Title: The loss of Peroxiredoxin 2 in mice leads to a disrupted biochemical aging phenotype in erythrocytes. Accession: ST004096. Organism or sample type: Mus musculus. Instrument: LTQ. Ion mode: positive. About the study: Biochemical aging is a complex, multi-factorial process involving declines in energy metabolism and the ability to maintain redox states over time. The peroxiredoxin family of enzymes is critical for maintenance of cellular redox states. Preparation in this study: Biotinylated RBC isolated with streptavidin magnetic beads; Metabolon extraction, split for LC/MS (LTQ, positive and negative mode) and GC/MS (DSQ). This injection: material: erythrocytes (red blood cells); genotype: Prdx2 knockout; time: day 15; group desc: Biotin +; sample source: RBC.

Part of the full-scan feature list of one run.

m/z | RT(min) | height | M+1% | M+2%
151.0 | 0.56 | 1.4e5 | - | -
147.1 | 0.57 | 3.3e5 | 11 | -
462.7 | 0.62 | 1.2e5 | - | -
546.6 | 0.63 | 1.5e5 | 15 | 24
730.4 | 0.63 | 1.2e5 | - | -
766.5 | 0.63 | 1.0e5 | 38 | 25
344.8 | 0.63 | 9.7e4 | - | -
107.0 | 0.64 | 1.0e6 | 2 | 9
122.9 | 0.64 | 8.7e5 | - | -
168.8 | 0.64 | 6.0e5 | - | -
274.8 | 0.64 | 3.9e5 | 6 | 22
342.7 | 0.64 | 3.8e5 | - | -
206.9 | 0.64 | 3.4e5 | 6 | 25
326.7 | 0.64 | 3.4e5 | - | -
152.8 | 0.64 | 3.1e5 | - | -
494.6 | 0.64 | 2.7e5 | 12 | -
478.6 | 0.64 | 2.4e5 | - | -
410.6 | 0.64 | 2.3e5 | - | -
358.7 | 0.64 | 2.1e5 | 10 | 29
510.6 | 0.64 | 2.1e5 | 14 | -
562.5 | 0.64 | 2.1e5 | 18 | -
630.5 | 0.64 | 1.9e5 | 20 | 27
646.5 | 0.64 | 1.8e5 | 28 | -
714.5 | 0.64 | 1.4e5 | - | -
662.4 | 0.64 | 1.2e5 | 29 | -
125.0 | 0.64 | 1.2e5 | - | -
594.5 | 0.64 | 9.8e4 | 32 | -
782.4 | 0.64 | 9.5e4 | 35 | -
442.6 | 0.64 | 9.5e4 | - | -
530.7 | 0.64 | 9.1e4 | 25 | 30
798.4 | 0.64 | 8.9e4 | 43 | -
190.8 | 0.64 | 1.1e6 | 4 | 13
258.9 | 0.64 | 4.0e5 | 3 | 15
242.9 | 0.64 | 2.7e5 | 5 | 9
426.6 | 0.64 | 2.2e5 | - | -
227.0 | 0.64 | 2.0e5 | - | -
578.5 | 0.64 | 1.8e5 | 19 | -
310.8 | 0.64 | 1.5e5 | 8 | -
290.8 | 0.64 | 1.5e5 | - | -
698.5 | 0.64 | 1.3e5 | - | -
